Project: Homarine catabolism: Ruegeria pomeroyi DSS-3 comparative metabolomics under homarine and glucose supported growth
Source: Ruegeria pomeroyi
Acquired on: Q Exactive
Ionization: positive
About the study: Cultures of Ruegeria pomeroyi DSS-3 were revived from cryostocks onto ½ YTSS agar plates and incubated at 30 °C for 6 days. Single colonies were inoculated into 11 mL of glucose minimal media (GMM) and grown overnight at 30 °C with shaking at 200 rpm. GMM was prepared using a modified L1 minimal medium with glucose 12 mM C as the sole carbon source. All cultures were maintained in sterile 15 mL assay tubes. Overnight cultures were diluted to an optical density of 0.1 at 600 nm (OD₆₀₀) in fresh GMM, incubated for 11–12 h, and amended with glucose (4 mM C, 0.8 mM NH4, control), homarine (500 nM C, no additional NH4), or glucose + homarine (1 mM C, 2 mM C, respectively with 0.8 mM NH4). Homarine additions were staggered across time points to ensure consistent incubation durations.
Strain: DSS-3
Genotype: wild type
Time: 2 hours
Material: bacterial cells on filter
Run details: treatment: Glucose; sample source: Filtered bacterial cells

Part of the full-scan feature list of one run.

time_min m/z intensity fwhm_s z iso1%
1.88 308.1341 3.1e4 9 - -
1.90 356.1919 6.8e4 10 - -
1.90 144.0809 4.0e4 13 - -
1.90 306.1812 2.0e4 23 - -
1.90 112.1125 1.8e4 9 - -
1.91 283.1754 9.6e4 9 - -
1.91 343.2956 6.1e4 43 1 31
1.91 345.1164 2.6e4 7 - -
1.91 105.0701 2.2e4 9 - -
1.91 218.2116 1.9e4 15 - -
1.91 420.3321 1.9e4 18 - -
1.93 168.1020 5.6e4 10 - -
1.93 128.1072 4.6e4 27 - -
1.93 233.1021 3.7e4 11 - -
1.93 125.0600 3.5e4 11 - -
1.93 209.1385 3.2e4 10 - -
1.93 268.1394 2.2e4 9 - -
1.93 201.0760 2.0e4 7 - -
1.93 388.2179 1.8e4 6 - -
1.93 303.1592 1.7e4 8 - -
1.95 179.1277 3.0e4 8 - -
1.95 126.0916 2.4e4 43 - -
1.95 193.1275 2.1e4 6 - -
1.95 275.1755 2.1e4 19 - -
1.95 160.1334 1.9e4 7 - -
1.96 143.1068 1.4e5 10 - -
1.96 197.1224 5.8e4 9 - -
1.96 125.0963 5.7e4 11 - -
1.96 225.1098 4.6e4 13 - -
1.96 236.1130 4.3e4 11 - -
1.96 273.0946 3.1e4 8 - -
1.96 216.1597 2.4e4 14 - -
1.96 229.1914 2.0e4 16 - -
1.96 166.0977 1.8e4 8 - -
1.96 438.3792 1.6e4 6 - -
1.96 367.3322 1.5e4 6 - -
1.98 167.1068 1.2e5 13 - -
1.98 185.1174 6.9e4 10 - -
1.98 248.1857 4.3e4 10 - -
1.98 150.0853 3.0e4 11 - -
1.98 342.1761 3.0e4 14 - -
1.98 196.0971 2.9e4 14 - -
1.99 326.2174 8.6e4 21 - -
1.99 248.2221 8.3e4 18 - -
1.99 130.0653 4.6e4 15 - -
1.99 148.0758 2.3e4 15 - -
1.99 220.1545 2.2e4 9 - -
1.99 244.2273 2.0e4 17 - -
1.99 396.1866 1.7e4 8 - -
1.99 394.3531 1.7e4 6 - -
2.01 256.1756 1.3e5 8 - -
2.01 192.1596 1.1e5 10 - -
2.01 116.1074 5.4e4 30 - -
2.01 199.0403 3.4e4 5 - -
2.01 344.1918 3.1e4 12 - -
2.01 134.0636 3.0e4 11 - -
2.01 185.1286 2.6e4 48 - -
2.01 338.1445 2.5e4 10 - -
2.01 164.1072 2.2e4 19 - -
2.01 168.1385 1.7e4 10 - -
2.03 194.0811 2.6e4 5 - -
2.03 133.0636 2.4e4 56 - -
2.03 95.0497 2.2e4 20 - -
2.03 84.0814 2.1e4 18 - -
2.03 152.0979 1.9e4 7 - -
2.03 168.0769 1.5e4 9 - -
2.04 172.1333 3.8e4 28 - -
2.04 111.0445 2.2e4 7 - -
2.04 151.1231 1.8e4 9 - -
2.04 327.2204 1.6e4 8 - -
2.04 292.1756 1.5e4 11 - -
2.06 382.1709 6.5e4 10 - -
2.06 174.1491 4.4e4 14 - -
2.06 238.1650 4.3e4 12 - -
2.06 226.1287 3.0e4 7 - -
2.06 165.1469 1.8e4 16 - -
2.06 106.0656 1.8e4 14 - -
2.06 216.1232 1.7e4 5 - -
2.06 270.3155 1.7e4 10 - -
2.08 152.1282 1.1e5 6 - -
2.08 105.0451 5.0e4 9 - -
2.08 157.0838 3.4e4 6 - -
2.08 398.2021 2.3e4 7 - -
2.08 680.4809 2.1e4 19 - -
2.08 278.2116 2.1e4 17 - -
2.08 65.0268 2.0e4 13 - -
2.08 375.1265 1.9e4 4 - -
2.08 268.1544 1.7e4 12 - -
2.08 76.0764 1.7e4 7 - -
2.08 397.2699 1.7e4 7 - -
2.09 135.1017 9.5e4 7 - -
2.09 240.0866 5.2e4 9 - -
2.09 290.1598 5.1e4 11 - -
2.09 335.1338 3.1e4 8 - -
2.09 117.1025 2.8e4 10 - -
2.09 105.0700 2.3e4 6 - -
2.09 404.2493 2.0e4 8 - -
2.09 371.3635 1.5e4 7 - -
2.09 302.3055 1.5e4 8 - -
2.11 312.1653 1.4e5 7 - -
